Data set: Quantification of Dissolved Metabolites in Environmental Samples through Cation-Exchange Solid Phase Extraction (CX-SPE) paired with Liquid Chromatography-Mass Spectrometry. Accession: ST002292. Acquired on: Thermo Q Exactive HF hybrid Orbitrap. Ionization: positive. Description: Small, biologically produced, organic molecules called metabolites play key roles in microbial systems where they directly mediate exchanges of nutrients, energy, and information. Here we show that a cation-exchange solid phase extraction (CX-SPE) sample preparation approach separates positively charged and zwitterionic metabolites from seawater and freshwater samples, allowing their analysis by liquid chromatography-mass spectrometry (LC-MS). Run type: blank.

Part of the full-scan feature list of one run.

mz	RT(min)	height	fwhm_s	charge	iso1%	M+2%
239.150	12.48	1.5e4	53	-	-	-
112.062	12.52	6.6e4	17	-	-	-
134.097	12.52	2.1e4	25	-	-	-
70.041	12.52	2.0e4	17	-	-	-
133.064	12.52	2.0e4	71	-	-	-
290.885	12.52	1.6e4	28	-	-	-
146.926	12.52	1.5e4	32	-	-	-
97.051	12.53	2.0e4	27	-	-	-
108.045	12.53	1.7e4	18	-	-	-
120.081	12.53	1.6e4	81	-	-	-
84.081	12.53	1.6e4	39	-	-	-
134.072	12.55	1.6e4	136	-	-	-
96.056	12.56	5.7e4	16	-	-	-
362.024	12.56	5.0e4	63	-	-	-
144.081	12.56	1.9e4	25	-	-	-
157.134	12.56	1.8e4	151	-	-	-
587.250	12.60	4.0e4	76	-	-	-
292.015	12.60	1.6e4	38	-	-	-
483.111	12.66	9.2e4	12	-	-	-
588.233	12.66	8.8e4	12	-	-	-
461.129	12.66	7.9e4	12	-	-	-
435.105	12.66	7.8e4	14	-	-	-
505.093	12.66	3.5e4	10	-	-	-
379.150	12.66	3.0e4	12	-	-	-
437.102	12.66	2.9e4	12	-	-	-
398.125	12.66	2.7e4	13	-	-	-
457.087	12.66	2.6e4	15	-	-	-
629.094	12.66	1.8e4	8	-	-	-
477.105	12.66	1.6e4	9	-	-	-
393.120	12.68	4.8e4	13	-	-	-
337.154	12.68	3.3e4	12	-	-	-
374.195	12.68	2.0e4	10	-	-	-
731.304	12.68	1.9e4	9	-	-	-
495.116	12.68	1.5e4	4	-	-	-
89.042	12.71	1.6e4	11	-	-	-
167.107	12.71	1.5e4	68	-	-	-
180.982	12.72	1.8e4	158	-	-	-
252.048	12.72	1.6e4	17	-	-	-
543.162	12.74	2.3e4	7	-	-	-
521.181	12.74	2.3e4	8	-	-	-
108.081	12.76	1.8e4	190	-	-	-
246.964	12.79	4.2e4	13	-	-	-
458.052	12.79	1.8e4	8	-	-	-
248.961	12.79	1.6e4	9	-	-	-
224.982	12.79	1.5e4	8	-	-	-
378.111	12.81	6.1e4	13	-	-	-
400.093	12.81	4.9e4	11	-	-	-
333.039	12.81	4.5e4	9	-	-	-
311.057	12.81	3.8e4	9	-	-	-
184.980	12.81	2.3e4	21	-	-	-
286.956	12.81	2.2e4	12	-	-	-
383.011	12.81	2.1e4	8	-	-	-
244.972	12.81	1.7e4	10	-	-	-
450.065	12.81	1.7e4	8	-	-	-
127.025	12.82	8.0e4	12	-	-	-
238.977	12.82	7.8e4	13	-	-	-
294.969	12.82	6.8e4	14	-	-	-
355.021	12.82	4.7e4	8	-	-	-
334.962	12.82	3.0e4	12	-	-	-
204.979	12.82	3.0e4	11	-	-	-
587.751	12.82	2.3e4	37	-	-	-
209.013	12.82	2.2e4	171	-	-	-
428.083	12.82	2.2e4	10	-	-	-
422.075	12.82	2.0e4	11	-	-	-
352.928	12.82	1.9e4	10	-	-	-
115.051	12.82	1.5e4	64	-	-	-
172.025	12.84	2.5e4	11	-	-	-
195.013	12.84	2.4e4	11	-	-	-
162.998	12.84	1.6e4	11	-	-	-
278.969	12.86	2.5e4	11	-	-	-
357.990	12.95	1.9e4	85	-	-	-
304.900	12.97	1.6e4	92	-	-	-
276.895	13.10	1.8e4	55	-	-	-
252.026	13.12	4.6e4	93	-	-	-
135.102	13.12	1.5e4	32	-	-	-
99.092	13.13	7.0e4	6	-	-	-
114.103	13.13	5.7e4	5	-	-	-
102.067	13.13	5.2e4	4	-	-	-
130.098	13.13	4.6e4	5	-	-	-
130.134	13.13	4.3e4	8	-	-	-
158.986	13.13	3.2e4	5	-	-	-
169.109	13.13	3.2e4	5	-	-	-
153.114	13.13	2.9e4	13	-	-	-
128.119	13.13	2.7e4	5	-	-	-
137.082	13.13	2.5e4	9	-	-	-
88.088	13.13	2.3e4	12	-	-	-
167.093	13.13	2.2e4	13	-	-	-
170.093	13.13	1.9e4	13	-	-	-
152.119	13.13	1.7e4	15	-	-	-
155.082	13.13	1.7e4	7	-	-	-
182.129	13.13	1.6e4	14	-	-	-
169.097	13.13	1.6e4	9	-	-	-
141.066	13.13	1.5e4	51	-	-	-
317.998	13.17	1.7e4	96	-	-	-
398.841	13.17	1.7e4	18	-	-	-
424.024	13.17	1.6e4	83	-	-	-
296.053	13.20	7.3e4	92	-	-	-
112.062	13.20	3.9e4	22	-	-	-
332.869	13.20	2.1e4	87	-	-	-
97.051	13.20	1.5e4	22	-	-	-
